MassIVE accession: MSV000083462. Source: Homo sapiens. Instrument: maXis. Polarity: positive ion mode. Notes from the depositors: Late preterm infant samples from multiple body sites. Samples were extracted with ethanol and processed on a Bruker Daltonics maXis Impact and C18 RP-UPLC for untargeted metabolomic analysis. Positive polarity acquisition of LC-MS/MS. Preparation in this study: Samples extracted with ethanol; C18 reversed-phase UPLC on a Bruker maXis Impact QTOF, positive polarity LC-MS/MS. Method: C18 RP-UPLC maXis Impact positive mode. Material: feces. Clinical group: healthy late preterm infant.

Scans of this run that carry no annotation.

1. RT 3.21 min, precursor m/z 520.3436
87.0469	5
89.0618	65
90.0652	4
133.0884	100
134.0926	6
177.1155	37
221.1427	6
503.3174	16
504.3201	4

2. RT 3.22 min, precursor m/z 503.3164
87.0465	8
89.0618	100
90.0652	6
133.0885	98
134.0925	8
177.1160	34
178.1205	4

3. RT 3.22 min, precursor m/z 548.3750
89.0611	27
106.0305	9
124.0410	22
133.0885	60
177.1146	30
181.0524	7
221.1450	8
233.0818	12
250.0765	11
268.0865	43
286.0984	17
307.1608	6
323.1518	10
337.1116	100
338.1129	17
503.3159	21
504.3270	6
548.3746	30

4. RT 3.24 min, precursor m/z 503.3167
87.0464	6
89.0622	100
90.0650	9
133.0885	87
134.0922	7
177.1145	18
181.0537	7
221.1413	5
251.1291	5
258.1173	7
265.1445	5
291.1231	6
293.1401	6

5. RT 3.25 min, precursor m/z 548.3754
89.0618	6
124.0411	6
133.0884	10
177.1147	7
181.0546	5
233.0824	16
268.0858	7
307.1578	16
323.1509	6
337.1113	100
338.1144	21
476.2545	4
503.3142	4
548.3727	5

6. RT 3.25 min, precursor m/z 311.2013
105.0351	49
149.0631	100
165.1411	10
179.1200	9
193.1375	57
194.1431	4
197.1318	5
211.1476	15
265.1924	5
293.1910	69
294.1929	8
309.1758	6
311.2012	94

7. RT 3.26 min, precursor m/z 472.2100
128.1086	8
158.0861	9
199.1453	7
229.0807	8
233.0817	10
247.1146	29
251.1327	11
261.1176	10
265.1114	8
275.0838	17
293.0966	7
390.2354	12
454.2008	41
455.2034	15
469.2258	11
469.3086	8
470.2567	9
472.2129	100

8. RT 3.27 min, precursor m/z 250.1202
115.0565	29
128.0645	48
129.0718	87
131.0876	42
141.0723	55
142.0796	34
144.0596	57
145.0668	41
157.0679	60
158.0739	29
159.0831	100
161.0630	25
170.0763	48
171.0827	29
173.0614	22
187.0779	33
203.0736	51
204.0815	48

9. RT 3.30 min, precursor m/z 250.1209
115.0567	30
128.0647	38
129.0719	76
131.0882	44
141.0724	51
142.0797	32
144.0596	52
145.0675	34
157.0677	52
158.0752	29
159.0842	100
161.0629	24
170.0766	58
171.0831	28
187.0792	46
189.0592	29
203.0742	47
204.0819	49

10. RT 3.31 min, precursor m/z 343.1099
105.0362	26
140.0494	12
153.0584	6
163.0787	26
181.0530	100
182.0551	9

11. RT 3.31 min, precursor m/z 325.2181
125.0654	5
140.0499	7
181.0540	23
182.0592	5
193.1371	16
205.1301	4
207.0619	5
221.1693	23
239.1430	17
239.1817	17
249.1151	6
251.0909	5
263.1790	4
277.1008	6
305.1420	10
307.2074	18
323.1544	22
325.2172	100

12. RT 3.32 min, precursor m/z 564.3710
89.0619	63
131.0721	6
133.0886	100
134.0920	8
175.0994	5
177.1161	43
221.1429	8
249.1159	12
307.1599	5
319.1114	7
337.1126	7
547.3444	21
548.3483	6
564.3729	5

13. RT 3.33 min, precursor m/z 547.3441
89.0615	96
133.0883	100
134.0916	9
177.1154	31
233.0839	10
249.1143	8
263.0850	8
267.1608	19
275.1339	12
285.1372	20
293.1448	33
301.1020	9
303.0954	15
307.1567	17
319.1135	33
337.1115	60
338.1148	15
545.2756	10

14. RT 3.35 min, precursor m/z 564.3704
87.0468	14
89.0617	80
103.0413	20
133.0884	100
134.0887	10
177.1166	33
181.0518	9
249.1184	64
267.1627	65
268.1629	10
301.1380	12
319.1081	15
321.1376	22
323.1544	22
337.1110	27
338.1760	14
365.1442	10
547.3441	14

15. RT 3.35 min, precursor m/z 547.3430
89.0620	21
133.0875	17
177.1160	10
233.0830	15
263.0860	9
267.1620	50
275.1316	11
285.1355	9
293.1449	17
301.0998	10
305.1445	11
307.1569	23
319.1135	33
337.1118	100
338.1147	25
402.2771	10
527.2834	7
545.2779	9

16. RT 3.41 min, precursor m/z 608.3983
87.0471	4
89.0621	54
131.0726	7
133.0886	100
134.0930	7
175.1019	4
177.1154	38
221.1422	9
265.1691	4
267.1627	61
268.1653	8
365.1447	9
591.3713	18
592.3750	6
608.3950	11

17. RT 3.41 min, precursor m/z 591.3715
87.0460	9
89.0624	76
90.0651	5
131.0715	4
133.0890	100
134.0918	8
177.1156	31
181.0517	5
221.1427	7
267.1625	16
337.1118	5
351.1887	8

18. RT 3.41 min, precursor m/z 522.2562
130.0676	9
137.0628	25
163.0791	11
178.1269	14
188.0747	14
194.1213	11
236.1328	11
254.1430	13
267.1619	29
272.1547	100
273.1575	14
380.2044	15
408.2004	33
409.2046	9
468.2230	22
469.2249	9
486.2335	13
504.2461	9

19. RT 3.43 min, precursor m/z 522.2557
137.0620	24
163.0783	13
178.1264	19
188.0753	18
189.1160	11
194.1217	17
205.0999	12
227.1316	15
236.1329	14
245.1433	19
254.1429	14
267.1623	18
272.1547	100
273.1600	17
380.2051	17
408.2011	40
468.2234	29
486.2341	16

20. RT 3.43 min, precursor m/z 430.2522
102.0931	6
115.0414	13
123.1199	16
159.0679	28
176.0964	4
216.1271	100
217.1312	9
242.1426	4
430.2524	9

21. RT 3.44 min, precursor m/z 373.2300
107.0866	11
109.1030	38
119.0881	14
121.1044	13
123.0807	12
133.1030	17
135.1194	100
137.0994	29
149.0632	48
149.1355	11
151.1145	13
151.1521	21
165.1300	11
175.1516	23
191.1500	11
193.1628	60
211.1740	33
371.2346	12

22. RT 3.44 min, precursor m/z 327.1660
121.0663	17
133.0679	12
135.0847	11
137.0632	73
145.0675	13
163.0786	40
175.0765	12
193.1368	12
203.0610	10
207.1550	32
211.1490	17
225.1645	12
247.0898	10
301.1385	15
307.2092	35
308.2105	11
325.1736	28
325.2133	100

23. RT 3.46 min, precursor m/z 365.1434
105.0350	8
121.0683	30
135.0842	13
137.0613	38
144.0848	16
146.0623	38
151.0448	14
159.1186	12
163.0782	10
167.0731	11
169.0518	17
188.0746	13
251.1306	9
273.1270	12
349.2099	16
363.1519	9
363.1942	13
365.1432	100

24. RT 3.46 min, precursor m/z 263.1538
79.0560	16
81.0727	15
83.0496	7
83.0878	41
93.0708	9
95.0892	8
97.1031	100
107.0875	45
109.0677	8
121.0670	15
125.0989	91
126.1024	12
135.0830	23
153.0966	11
171.1044	30
189.1165	31
227.1342	25
245.1446	11

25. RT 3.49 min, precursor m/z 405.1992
123.0474	4
161.0629	11
163.0770	4
167.0739	100
168.0779	5
181.0916	5
193.0883	10
403.2288	5
405.1957	5

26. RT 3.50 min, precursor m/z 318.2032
73.0307	6
89.0629	10
99.0467	8
105.0353	42
106.0393	26
107.0511	5
121.1034	10
128.1110	12
133.1051	7
139.1156	5
149.0629	100
150.0659	78
151.0682	7
163.1142	7
167.0762	12
181.0545	11
240.0856	11
247.0902	6

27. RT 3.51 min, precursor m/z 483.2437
120.0835	51
130.0681	12
137.0624	13
207.0927	21
210.0949	44
212.1113	100
213.1148	20
228.1057	27
246.1172	12
279.1755	15
288.1293	17
306.1394	69
307.1414	16
341.1917	14
369.1888	51
370.1914	11
429.2126	32
447.2216	19

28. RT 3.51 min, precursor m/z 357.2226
81.0733	15
99.0461	35
102.0946	15
105.0361	34
123.1206	40
129.0719	14
141.1052	13
143.0969	53
145.0530	26
156.0842	73
159.0690	62
163.0785	34
183.0948	17
202.1108	86
216.1278	100
217.1319	14
228.1317	12
250.1603	15

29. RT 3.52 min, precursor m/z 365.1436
105.0358	21
107.0885	11
121.0676	10
133.1027	11
180.1066	9
227.0667	12
245.0752	17
251.1305	9
263.0868	25
271.0963	10
309.1764	14
321.1710	9
347.1541	8
347.1892	9
349.1667	11
349.2042	22
363.1858	24
365.1459	100

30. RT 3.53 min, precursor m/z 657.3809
181.0514	6
245.0729	5
263.0846	11
296.0857	8
341.1660	9
466.1881	8
467.1937	4
469.2214	100
470.2254	28
471.2364	33
472.2353	5
473.2141	6
657.3806	36

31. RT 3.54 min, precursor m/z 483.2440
91.0557	16
120.0832	49
130.0678	18
207.0933	17
210.0959	52
212.1111	100
213.1147	17
228.1069	29
246.1171	17
288.1286	14
297.1351	42
306.1384	80
307.1433	14
341.1931	15
369.1879	47
429.2101	45
447.2230	21
481.2559	19

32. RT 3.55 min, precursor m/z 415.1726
209.0521	5
227.0634	27
245.0744	94
246.0788	7
263.0857	100
264.0890	9
281.0956	6
415.1721	8

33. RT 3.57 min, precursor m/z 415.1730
209.0526	5
227.0638	28
245.0748	93
246.0780	9
263.0853	100
264.0881	8
281.0962	9
415.1732	7

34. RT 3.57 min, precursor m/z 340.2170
89.0620	14
105.0360	83
109.0672	11
110.0721	29
144.0820	22
156.0838	14
157.0782	8
163.0781	100
171.0946	10
181.0538	41
184.1365	11
227.0619	8
229.1585	9
235.1874	9
245.0734	11
253.1964	9
267.1602	23
338.1127	16

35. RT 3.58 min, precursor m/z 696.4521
89.0615	64
133.0889	100
134.0928	12
177.1153	55
181.0537	13
221.1443	17
337.1084	19
341.1258	14
351.1817	16
367.2068	12
381.1968	31
383.2108	16
395.2133	36
493.2265	14
509.2212	19
511.2314	39
679.4326	29
696.4548	18

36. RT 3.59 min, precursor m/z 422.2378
72.0831	9
86.0996	8
114.0934	100
115.0971	6
121.0671	12
136.0787	57
145.0692	6
149.0613	8
160.0789	29
167.0742	10
173.0644	18
178.0898	79
179.0939	9
190.1265	10
205.0901	13
217.0886	7
277.1599	34
281.1570	8

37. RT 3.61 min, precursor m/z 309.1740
93.0728	5
99.0457	5
107.0534	5
121.0673	16
125.0640	5
127.1143	5
133.1071	4
135.0817	4
145.1036	6
149.1009	9
173.0983	4
181.0522	5
249.1055	5
289.1477	13
290.1511	5
291.1610	9
307.1573	100
309.1732	56

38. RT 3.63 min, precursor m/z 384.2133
89.0610	32
107.0471	19
121.0678	15
133.0898	20
137.0635	18
137.1003	16
175.1025	16
213.0839	20
223.1467	18
231.0932	26
233.0775	17
249.1078	46
365.2520	15
381.2062	22
381.7050	38
382.2041	24
382.2378	27
384.2118	100

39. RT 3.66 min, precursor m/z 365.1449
99.0459	15
121.0662	15
149.0665	14
151.0791	10
167.0728	14
183.1563	10
217.0997	9
221.1206	12
233.0967	12
265.1458	11
301.1040	11
305.1870	10
345.1876	34
347.2002	10
349.2087	13
363.0777	9
363.1997	89
365.1470	100

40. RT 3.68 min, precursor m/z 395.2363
87.0464	14
89.0627	100
97.0707	14
124.0891	28
133.0895	87
134.0952	17
144.0807	23
146.0648	16
149.0635	17
177.1155	33
188.1096	17
204.0468	14
204.1066	21
211.1479	25
379.2357	17
393.1668	37
393.1963	52
393.2314	21

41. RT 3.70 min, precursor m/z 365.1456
105.0365	93
107.0500	21
111.0851	16
121.0680	20
149.0630	30
157.1058	20
163.0310	18
187.1201	15
197.0160	38
215.0272	52
224.1811	24
230.0754	38
265.0801	29
267.0630	26
285.0750	35
349.2095	58
363.1866	32
365.1465	100

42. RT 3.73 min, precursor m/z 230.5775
77.0414	6
95.0518	12
105.0366	100
106.0400	8
149.0634	45
150.0673	7
160.9958	12
163.0310	7
179.0067	30
197.0170	50
198.0199	4
215.0278	74
216.0310	8

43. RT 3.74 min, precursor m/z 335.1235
105.0363	100
106.0400	8
145.0198	8
149.0633	28
150.0668	8
160.9954	12
163.0315	21
179.0056	20
181.0424	14
197.0173	35
207.0592	17
215.0278	66
216.0306	6
225.0701	8
230.0759	98
249.0502	6
267.0613	36
285.0717	56

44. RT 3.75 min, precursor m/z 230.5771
77.0413	7
95.0516	14
105.0366	100
106.0397	7
149.0629	42
150.0671	9
160.9949	12
163.0323	5
179.0057	27
197.0170	44
198.0200	4
215.0276	67
216.0296	5

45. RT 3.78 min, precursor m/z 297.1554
133.1053	16
181.0705	18
194.0778	16
195.0824	23
197.0186	20
199.0788	37
209.1021	16
211.0790	75
215.0267	30
219.0845	34
223.0819	68
232.0944	17
233.1028	17
237.0965	100
247.0909	21
251.1101	16
279.1441	51
297.1530	25

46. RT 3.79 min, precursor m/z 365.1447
105.0333	20
107.0884	20
149.0623	12
163.0794	16
165.0557	12
197.0149	12
215.0295	12
223.0933	12
224.0399	18
251.1269	13
318.2156	15
321.2239	16
346.2116	12
349.2065	74
350.2155	14
363.1875	35
363.2346	13
365.1458	100

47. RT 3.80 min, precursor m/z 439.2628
80.0553	8
89.0627	41
102.0699	12
105.0354	8
124.0835	9
133.0878	53
135.0816	8
149.0645	8
177.1165	28
210.1185	8
231.1003	16
233.0845	100
234.0867	8
247.0906	7
285.0739	7
285.1239	7
301.1041	17
437.2586	71

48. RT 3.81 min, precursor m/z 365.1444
105.0378	17
123.0820	15
125.1004	12
133.1058	14
135.0822	25
163.0741	23
171.1213	13
195.1042	14
224.0407	17
251.1315	78
265.1468	18
293.1451	21
301.1032	14
319.1134	13
349.2063	83
350.2136	14
363.1959	26
365.1446	100

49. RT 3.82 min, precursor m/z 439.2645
105.0330	6
121.0655	6
135.0862	7
137.0977	6
138.0594	7
144.0822	6
167.0790	7
177.0973	6
189.1290	6
211.1413	10
233.0829	56
265.1557	7
281.1702	6
283.0965	6
301.1018	7
421.2315	7
436.2471	12
437.2614	100

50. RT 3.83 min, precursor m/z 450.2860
73.0306	27
80.0575	26
87.0467	28
89.0621	100
102.0714	20
105.0367	21
124.0839	26
133.0892	77
134.0930	18
177.1146	29
233.0855	33
235.0995	16
237.1140	15
257.0785	18
263.0878	14
275.0858	34
433.2309	20
447.2430	24

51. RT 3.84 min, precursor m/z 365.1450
109.0699	6
123.0812	7
149.0631	6
167.0691	8
215.0300	8
233.1227	11
247.0921	6
251.0915	5
251.1307	100
252.1353	10
265.1478	9
293.1418	17
301.1068	6
309.1755	14
348.2227	7
349.2087	26
363.1859	14
365.1467	58

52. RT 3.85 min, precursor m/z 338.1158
105.0371	27
121.0650	23
151.0779	19
154.0916	23
163.0788	20
182.0810	22
197.0135	34
209.1650	21
215.0274	31
221.0864	52
221.1715	19
263.0926	28
318.2116	20
319.2035	23
321.2231	62
335.1911	38
336.1926	50
338.1144	100

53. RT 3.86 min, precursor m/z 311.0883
92.0521	18
108.0471	36
154.0642	10
155.0720	8
156.0149	42
156.0804	100
157.0833	7
173.0621	7
218.0282	8
245.1090	13
311.0881	21

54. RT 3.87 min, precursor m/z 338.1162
99.0471	18
105.0365	15
137.0648	27
137.0982	14
182.0871	23
197.0166	32
207.1493	23
215.0238	27
221.0821	35
263.0922	20
303.2118	19
319.2043	35
320.2147	14
321.2263	70
322.2231	14
335.1904	29
336.1927	100
338.1195	38

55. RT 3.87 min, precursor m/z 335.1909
105.0361	23
106.0396	11
149.0631	58
150.0666	33
212.0975	5
213.1051	6
215.0259	7
221.0826	5
226.0785	15
229.1024	5
235.0981	8
240.0952	7
241.1019	40
255.1186	11
283.1131	17
333.0707	13
333.1732	7
335.1899	100

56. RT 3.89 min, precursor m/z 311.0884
92.0520	22
108.0470	38
154.0648	11
155.0723	8
156.0151	39
156.0806	100
157.0835	6
173.0623	7
218.0281	8
245.1088	10
311.0886	17

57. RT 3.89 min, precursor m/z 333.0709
105.0360	29
149.0633	100
150.0667	16

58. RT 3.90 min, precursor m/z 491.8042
89.0618	55
133.0913	53
144.0834	33
149.0678	14
153.0926	16
166.0941	17
177.1167	64
224.1106	14
241.1411	26
245.1012	15
261.1169	19
279.1272	19
279.1663	20
303.1490	65
304.1532	18
475.1927	27
489.2825	100
490.2763	41

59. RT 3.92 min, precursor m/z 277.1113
93.0710	9
105.0373	6
105.0746	4
107.0508	6
120.0838	7
121.1031	6
124.0904	6
144.0613	5
144.0844	6
149.0997	9
152.0547	5
155.0910	6
163.1143	5
211.0770	23
215.0252	5
232.1767	12
237.0965	8
277.1113	100

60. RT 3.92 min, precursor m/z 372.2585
86.0985	13
114.0944	100
115.0986	5
128.1096	60
129.1125	8
149.0618	11
149.1358	5
160.0995	5
167.1064	5
181.1754	6
199.1814	6
227.1799	35
255.1768	6
273.1898	5
370.2381	5

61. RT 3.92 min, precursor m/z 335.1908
105.0355	17
106.0382	7
149.0627	33
150.0667	29
181.0555	6
197.0196	6
215.0268	6
227.1230	10
240.0935	4
241.1023	26
242.1060	4
255.1194	38
256.1210	4
283.1117	13
284.1217	3
301.1256	4
333.1748	3
335.1914	100

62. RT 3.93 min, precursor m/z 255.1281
93.0722	4
95.0525	10
105.0361	72
106.0384	5
109.0603	4
121.0329	6
123.0835	6
141.0957	9
147.1184	6
149.0636	100
151.0796	8
163.0788	4
169.0892	8

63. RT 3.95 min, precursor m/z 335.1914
105.0367	21
106.0404	10
109.1042	4
149.0627	77
150.0666	46
151.0404	4
181.0559	4
212.1020	4
213.1100	5
215.0267	3
226.0792	5
241.1068	13
242.1013	5
255.1205	21
283.1151	7
285.0698	3
333.1750	10
335.1917	100

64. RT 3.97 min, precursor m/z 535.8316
89.0621	53
102.0701	10
133.0890	100
144.0812	37
149.0666	10
155.1071	15
166.0951	16
177.1160	38
181.0556	12
221.1431	20
295.1651	10
309.1768	10
323.1527	11
323.1935	11
337.1152	18
347.1766	18
533.3083	47
534.3030	21

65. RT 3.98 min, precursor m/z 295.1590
97.0670	6
105.0361	11
107.0518	13
107.0882	9
131.0880	9
133.1062	8
137.0992	10
149.1013	22
153.0945	7
161.0991	8
197.0163	7
215.0274	14
248.2126	10
275.0653	9
276.2021	35
277.1057	7
277.2043	7
295.1583	100

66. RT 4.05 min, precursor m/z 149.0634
77.0416	23
95.0521	34
105.0376	100
106.0405	9
149.0638	18

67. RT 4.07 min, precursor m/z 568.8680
89.0624	34
124.0850	12
133.0891	31
144.0808	11
156.0853	100
157.0882	10
177.1155	12
181.0541	10
183.0977	18
184.0780	11
239.1236	11
337.1178	9
342.1895	22
359.1570	8
384.2024	39
385.2080	9
566.3226	8
567.3192	31

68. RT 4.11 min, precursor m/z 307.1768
107.0519	68
108.0525	5
109.0671	5
121.0691	6
131.0520	100
132.0566	7
133.0677	26
138.1322	10
145.0679	8
147.0825	17
147.1201	5
159.0847	13
171.0851	5
173.1012	25
187.1152	10
213.1348	6
292.2346	27
307.1754	9

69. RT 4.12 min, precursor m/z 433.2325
107.0518	100
131.0519	64
133.0676	23
145.0685	9
147.0843	18
149.0641	16
157.0690	9
159.0842	10
171.0839	8
173.0631	17
173.0997	17
187.1165	17
189.1306	8
203.0761	16
213.1337	13
307.1763	27
361.1893	12
433.2355	9

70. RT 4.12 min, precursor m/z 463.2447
107.0520	100
108.0552	14
131.0525	42
133.0694	18
145.0670	12
147.0844	15
159.0845	10
173.0640	41
173.1010	15
185.1006	9
187.1156	18
189.1315	21
283.1748	15
299.1465	13
307.1778	19
349.1884	13
461.2628	11
463.2388	13

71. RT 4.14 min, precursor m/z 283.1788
107.0529	43
147.0836	4
151.1286	4
152.1372	12
165.1442	5
211.0833	6
235.2268	19
263.2211	100
264.2252	18
281.2329	65

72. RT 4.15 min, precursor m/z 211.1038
77.0426	5
95.0517	13
105.0376	100
106.0420	5
149.0652	49

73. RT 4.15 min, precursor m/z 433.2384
107.0533	68
121.0702	19
125.0993	21
131.0544	23
133.0692	23
135.0840	18
139.0785	22
149.0650	19
149.1016	21
187.0831	19
209.1204	20
213.1311	18
233.0896	26
267.1459	23
349.1871	24
417.2565	18
431.2278	57
433.2352	100

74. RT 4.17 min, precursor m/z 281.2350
151.1288	5
152.1375	16
165.1473	8
211.0860	4
235.2278	17
263.2241	100
264.2277	16
281.2366	64
